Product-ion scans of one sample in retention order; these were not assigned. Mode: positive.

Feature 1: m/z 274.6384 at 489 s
111.1204 <14> / 118.9196 <10> / 126.0348 <12> / 131.0842 <10> / 136.9309 <26> / 143.0111 <15> / 152.0107 <57> / 154.9419 <32> / 164.1483 <12> / 170.0348 <11> / 172.9540 <32> / 192.2071 <11> / 192.9580 <12> / 210.9720 <39> / 212.9761 <10> / 226.1151 <14> / 228.9803 <9> / 230.9888 <9> / 231.2046 <9> / 246.9888 <19> / 254.1241 <45> / 254.9940 <9> / 255.1227 <11> / 255.2447 <9> / 256.3041 <12> / 263.0566 <11> / 263.0866 <11> / 263.1306 <100> / 264.1392 <26> / 264.9948 <11> / 272.1398 <26> / 273.1249 <12>

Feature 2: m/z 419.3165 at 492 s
97.1049 <14> / 113.0609 <11> / 115.0751 <12> / 119.0877 <10> / 125.1291 <10> / 134.1061 <13> / 137.1314 <10> / 159.1056 <13> / 161.1333 <26> / 177.1327 <10> / 177.1631 <11> / 182.0579 <10> / 199.0324 <10> / 201.1614 <17> / 227.1860 <16> / 229.1570 <10> / 243.1752 <10> / 264.8531 <11> / 297.1236 <37> / 309.2591 <100> / 310.2768 <15> / 313.2169 <13> / 319.2439 <14> / 337.2550 <20> / 345.2728 <10> / 350.2293 <14> / 355.2624 <73> / 356.2657 <24> / 372.0604 <11> / 373.2779 <55> / 374.2791 <17> / 383.2999 <11> / 400.3098 <10> / 417.3043 <17> / 417.3792 <16> / 419.3192 <52>

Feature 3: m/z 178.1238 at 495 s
98.9876 <12> / 118.0614 <7> / 119.0461 <14> / 149.0179 <7> / 150.0900 <11> / 160.0923 <12> / 162.1241 <9> / 167.0085 <16> / 178.1246 <100>

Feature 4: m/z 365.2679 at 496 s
97.0615 <1> / 105.0429 <2> / 123.0423 <4> / 123.0568 <2> / 133.0995 <2> / 145.0130 <2> / 163.0770 <2> / 178.0968 <2> / 186.1375 <2> / 213.9800 <1> / 223.0034 <2> / 261.1828 <2> / 261.2521 <2> / 304.2650 <2> / 317.2602 <1> / 318.1169 <1> / 319.2628 <1> / 322.2400 <2> / 324.6581 <2> / 326.1337 <2> / 330.7158 <2> / 345.2729 <3> / 345.6578 <2> / 346.1580 <1> / 346.1950 <2> / 359.7833 <1> / 360.0702 <1> / 363.1328 <1> / 363.2169 <8> / 363.2527 <38> / 363.3368 <1> / 365.2682 <100>

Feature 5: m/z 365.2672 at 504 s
112.0120 <3> / 124.0501 <2> / 131.0048 <2> / 149.1097 <3> / 163.0805 <3> / 175.1090 <2> / 181.1145 <2> / 223.0480 <2> / 277.1200 <2> / 279.1303 <2> / 286.2480 <2> / 313.6867 <2> / 318.6704 <3> / 319.2219 <2> / 320.2912 <2> / 322.2299 <2> / 331.2241 <3> / 333.2830 <2> / 345.2793 <2> / 354.2044 <3> / 357.7217 <2> / 362.9636 <2> / 363.2519 <67> / 363.3204 <2> / 365.2665 <100>

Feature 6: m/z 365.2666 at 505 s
91.0472 <1> / 97.0974 <2> / 121.0299 <2> / 133.0819 <2> / 135.1114 <1> / 150.0669 <1> / 151.1169 <1> / 158.9680 <1> / 161.1335 <1> / 163.0763 <3> / 175.1444 <1> / 177.0867 <2> / 191.1141 <2> / 214.1436 <2> / 233.0368 <2> / 253.0055 <2> / 267.9856 <2> / 271.2674 <1> / 285.2505 <1> / 289.2166 <1> / 289.8686 <2> / 290.9694 <2> / 303.1179 <2> / 303.2371 <1> / 319.2358 <1> / 322.2288 <3> / 323.1643 <2> / 329.2836 <1> / 332.2862 <1> / 336.2273 <1> / 347.3416 <2> / 349.2931 <2> / 350.3048 <2> / 363.1556 <1> / 363.2491 <48> / 365.2662 <100>

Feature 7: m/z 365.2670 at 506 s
81.0690 <1> / 89.0592 <2> / 93.0697 <2> / 123.0283 <1> / 124.0550 <3> / 172.0548 <1> / 188.1017 <2> / 189.0090 <2> / 199.1713 <2> / 204.0868 <2> / 205.1046 <2> / 224.0495 <2> / 254.1305 <2> / 271.1563 <1> / 291.1859 <2> / 301.1923 <1> / 319.2243 <2> / 322.7491 <2> / 341.1667 <2> / 345.0114 <2> / 345.2742 <1> / 345.3300 <1> / 352.3188 <2> / 363.2525 <61> / 365.2663 <100>

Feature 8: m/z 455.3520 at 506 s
81.0658 <22> / 83.0845 <13> / 85.0244 <14> / 89.0558 <14> / 95.0861 <23> / 111.0816 <13> / 149.1296 <38> / 151.1048 <14> / 152.0632 <14> / 159.1193 <19> / 163.1528 <13> / 167.0870 <13> / 175.1487 <14> / 189.1646 <12> / 203.1839 <32> / 204.1904 <13> / 215.1772 <21> / 221.1961 <28> / 228.9615 <15> / 231.1818 <18> / 235.1691 <23> / 247.1808 <15> / 253.1922 <14> / 260.1264 <20> / 261.2203 <29> / 282.1642 <13> / 307.9025 <20> / 335.1946 <15> / 343.2677 <13> / 409.3468 <32> / 421.3340 <13> / 436.3166 <13> / 437.3392 <25> / 452.3745 <21> / 453.3131 <23> / 455.3567 <100>

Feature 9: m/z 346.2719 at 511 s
81.0675 <14> / 85.0998 <3> / 95.0840 <7> / 111.1141 <3> / 130.9911 <2> / 131.0881 <3> / 137.1351 <4> / 143.0032 <2> / 159.8203 <3> / 196.1095 <3> / 200.0233 <4> / 223.0513 <6> / 223.1095 <2> / 226.1334 <3> / 229.1621 <2> / 241.1059 <3> / 266.2898 <12> / 273.1394 <2> / 277.0742 <3> / 283.1674 <3> / 284.2994 <3> / 288.1796 <3> / 303.1829 <3> / 308.2933 <5> / 309.2498 <4> / 309.2917 <4> / 311.2125 <3> / 317.1752 <12> / 326.2473 <4> / 326.3069 <46> / 327.3112 <19> / 335.1968 <5> / 337.1983 <2> / 340.2175 <2> / 344.3171 <16> / 346.2740 <100>

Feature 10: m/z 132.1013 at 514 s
86.0947 <96> / 88.0166 <4> / 107.0241 <3> / 115.0535 <3> / 132.1017 <100>

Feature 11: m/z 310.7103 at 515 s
95.0812 <5> / 97.9890 <11> / 135.1155 <5> / 137.0992 <4> / 139.0186 <5> / 145.1027 <5> / 147.1237 <4> / 153.1308 <4> / 161.1345 <4> / 167.0930 <3> / 175.1032 <4> / 177.1665 <5> / 205.1440 <8> / 211.1488 <4> / 224.1448 <4> / 231.1608 <22> / 240.1659 <43> / 245.1234 <4> / 247.2360 <4> / 249.1717 <23> / 251.1097 <6> / 259.2194 <4> / 267.1821 <5> / 276.7122 <5> / 287.6982 <16> / 288.1876 <6> / 292.2635 <16> / 293.2697 <6> / 296.7051 <6> / 299.1517 <4> / 299.2021 <100> / 299.7035 <35> / 300.1987 <10> / 308.2077 <19> / 308.7200 <7> / 309.1952 <5>

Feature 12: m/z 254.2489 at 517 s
83.0486 <6> / 83.0855 <9> / 89.0544 <7> / 95.0855 <6> / 97.0998 <8> / 100.0752 <8> / 109.1049 <10> / 121.1027 <9> / 128.0590 <9> / 135.1167 <7> / 137.1301 <5> / 153.1295 <8> / 172.9476 <4> / 180.1370 <7> / 219.0692 <14> / 219.2164 <13> / 223.0962 <10> / 237.2239 <12> / 238.0962 <10> / 239.1656 <11> / 254.2514 <100>

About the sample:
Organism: Mus musculus
MS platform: maXis
Study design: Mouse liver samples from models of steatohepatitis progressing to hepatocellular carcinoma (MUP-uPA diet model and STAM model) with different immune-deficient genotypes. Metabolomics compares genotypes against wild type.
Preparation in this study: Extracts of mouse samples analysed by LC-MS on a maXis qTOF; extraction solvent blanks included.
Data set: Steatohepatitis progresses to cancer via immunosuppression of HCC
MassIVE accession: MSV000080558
